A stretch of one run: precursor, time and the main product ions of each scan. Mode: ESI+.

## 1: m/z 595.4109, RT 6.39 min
150.9682 = 73 | 153.1807 = 75 | 260.0181 = 73 | 285.1936 = 122 | 286.2086 = 350
287.2125 = 117 | 296.1904 = 183 | 297.2019 = 151 | 298.2083 = 999 | 299.2111 = 177
302.2032 = 167 | 308.1906 = 442 | 309.1146 = 105 | 309.1909 = 226 | 310.2031 = 126
311.2034 = 85 | 312.2238 = 93 | 314.2042 = 321 | 315.2047 = 133 | 321.1974 = 71
360.8845 = 97 | 408.3387 = 81 | 432.5171 = 72 | 444.9111 = 73 | 464.2267 = 77
478.1463 = 71 | 497.2132 = 83 | 521.8062 = 81

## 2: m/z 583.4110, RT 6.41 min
284.1922 = 229 | 285.1955 = 59 | 286.2085 = 999 | 287.2111 = 161 | 296.1920 = 314
297.1946 = 71 | 297.2827 = 40 | 298.2090 = 949 | 299.2122 = 196 | 300.2135 = 55
302.2032 = 182

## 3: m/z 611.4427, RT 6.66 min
298.2079 = 308 | 299.2108 = 68 | 300.2243 = 732 | 301.2275 = 189 | 310.2064 = 41
312.2238 = 999 | 313.2270 = 398 | 316.2160 = 51

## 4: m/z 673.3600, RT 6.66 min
108.9102 = 127 | 211.1275 = 121 | 290.1731 = 114 | 293.1317 = 116 | 297.8913 = 123
299.2110 = 114 | 312.2207 = 192 | 315.0956 = 190 | 354.1600 = 129 | 357.1646 = 121
365.1403 = 172 | 374.2499 = 133 | 381.2545 = 327 | 391.8328 = 121 | 412.9256 = 133
432.0374 = 131 | 485.2050 = 131 | 503.2302 = 355 | 527.3076 = 168 | 540.7538 = 135
572.7778 = 123 | 582.8326 = 135 | 628.0320 = 116 | 651.3894 = 141 | 653.1060 = 221
670.4175 = 184 | 671.3927 = 137 | 673.3624 = 999

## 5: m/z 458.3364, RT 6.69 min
76.9161 = 41 | 174.0701 = 40 | 230.1325 = 694 | 231.1368 = 103 | 286.1929 = 923
287.1960 = 138 | 288.2061 = 46 | 342.2548 = 999 | 343.2575 = 293 | 344.2662 = 59
346.2159 = 91 | 458.3343 = 118

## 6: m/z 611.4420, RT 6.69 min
120.0414 = 53 | 161.1596 = 61 | 184.0697 = 155 | 185.0704 = 43 | 216.2252 = 64
216.9336 = 45 | 256.0180 = 45 | 275.2550 = 46 | 296.1739 = 43 | 298.2080 = 232
299.2112 = 94 | 300.2233 = 579 | 301.1271 = 51 | 301.2249 = 338 | 310.2057 = 171
311.2080 = 66 | 312.2229 = 999 | 313.2274 = 145 | 316.2183 = 155 | 334.2054 = 55
334.3660 = 61 | 381.8415 = 49 | 404.1173 = 46 | 452.3131 = 43 | 480.0924 = 66
534.4035 = 50 | 569.9204 = 49 | 589.1207 = 46

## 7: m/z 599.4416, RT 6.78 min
139.0780 = 47 | 155.0797 = 43 | 183.8952 = 43 | 241.2011 = 42 | 242.8318 = 50
248.1484 = 41 | 251.7616 = 43 | 297.3080 = 40 | 298.2080 = 130 | 299.2085 = 66
300.2250 = 999 | 301.1315 = 67 | 301.2310 = 144 | 312.2242 = 40 | 408.3187 = 41
409.3241 = 49 | 423.3212 = 45 | 441.1975 = 41 | 469.2932 = 45 | 477.0769 = 50
526.4418 = 41 | 541.1378 = 52 | 548.7620 = 43 | 555.3656 = 41

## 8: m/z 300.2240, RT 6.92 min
81.9338 = 28 | 96.8978 = 27 | 109.1138 = 25 | 131.1098 = 26 | 151.1834 = 28
158.0554 = 37 | 159.0630 = 260 | 160.0709 = 91 | 172.0705 = 192 | 172.1246 = 26
173.0786 = 81 | 175.0583 = 65 | 184.0679 = 59 | 185.0772 = 42 | 186.0850 = 40
186.1924 = 31 | 187.0844 = 40 | 191.9411 = 30 | 198.0858 = 27 | 210.0835 = 25
212.9128 = 33 | 216.0995 = 28 | 228.1348 = 32 | 254.1025 = 27 | 272.2044 = 29
284.0929 = 27 | 298.2077 = 122 | 300.2242 = 999

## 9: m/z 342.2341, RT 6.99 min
120.0414 = 94 | 131.0643 = 108 | 144.0404 = 113 | 153.0478 = 188 | 159.0631 = 580
160.0679 = 102 | 162.0503 = 155 | 166.0596 = 94 | 172.0708 = 263 | 173.0802 = 115
174.0559 = 102 | 175.0597 = 132 | 203.0909 = 97 | 204.8635 = 102 | 209.0009 = 105
214.1158 = 92 | 221.0899 = 105 | 222.8413 = 97 | 255.0800 = 99 | 256.1676 = 112
285.8961 = 92 | 288.8937 = 142 | 290.8884 = 102 | 296.2047 = 96 | 299.2042 = 108
324.2218 = 127 | 340.1116 = 102 | 342.2329 = 999

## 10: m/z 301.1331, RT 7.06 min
75.0919 = 256 | 97.9560 = 228 | 111.9220 = 280 | 123.0875 = 224 | 135.1119 = 256
143.0705 = 308 | 146.0593 = 300 | 159.0618 = 999 | 160.0692 = 440 | 162.0511 = 236
172.0719 = 460 | 173.0745 = 628 | 174.0506 = 252 | 175.0601 = 716 | 178.0435 = 288
181.0659 = 240 | 194.9013 = 372 | 209.0785 = 364 | 212.9147 = 228 | 226.1104 = 252
227.1494 = 228 | 228.0226 = 256 | 230.9254 = 244 | 248.9342 = 336 | 249.1332 = 244
256.1262 = 236 | 268.0461 = 260 | 299.2140 = 580

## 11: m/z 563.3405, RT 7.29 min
109.0390 = 75 | 138.0501 = 85 | 181.8590 = 70 | 193.1168 = 80 | 209.0728 = 70
219.1658 = 98 | 220.9391 = 69 | 272.2733 = 70 | 278.1136 = 81 | 292.2266 = 95
293.1651 = 999 | 294.1693 = 168 | 297.2300 = 157 | 316.1412 = 74 | 316.8631 = 76
323.8693 = 67 | 330.9631 = 82 | 331.8394 = 69 | 369.1420 = 88 | 383.0356 = 73
443.0001 = 92 | 473.7505 = 81 | 490.1862 = 71 | 505.2779 = 69 | 507.5069 = 86
529.7100 = 80 | 542.6519 = 86 | 561.3179 = 74

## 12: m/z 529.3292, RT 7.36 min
242.1494 = 71 | 258.1430 = 44 | 270.1789 = 130 | 271.1802 = 76 | 286.1780 = 44
288.1842 = 50 | 301.0875 = 71 | 385.1805 = 132 | 413.2114 = 55 | 493.3058 = 49
509.3075 = 57 | 511.3191 = 999 | 512.3239 = 600 | 513.3217 = 77 | 527.3120 = 65
527.3461 = 48 | 529.3337 = 60

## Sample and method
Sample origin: Pseudomonas aeruginosa
Mass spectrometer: maXis
Study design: Crude extracts of Pseudomonas aeruginosa clinical isolates were profiled by LC-MS, with PAO1 reference strain runs and blanks included.
Method: maXis
Strain: clinical isolate
Extract: crude extract
Study: Pseudomonas aeruginosa clinic isolates crude extraction Dataset
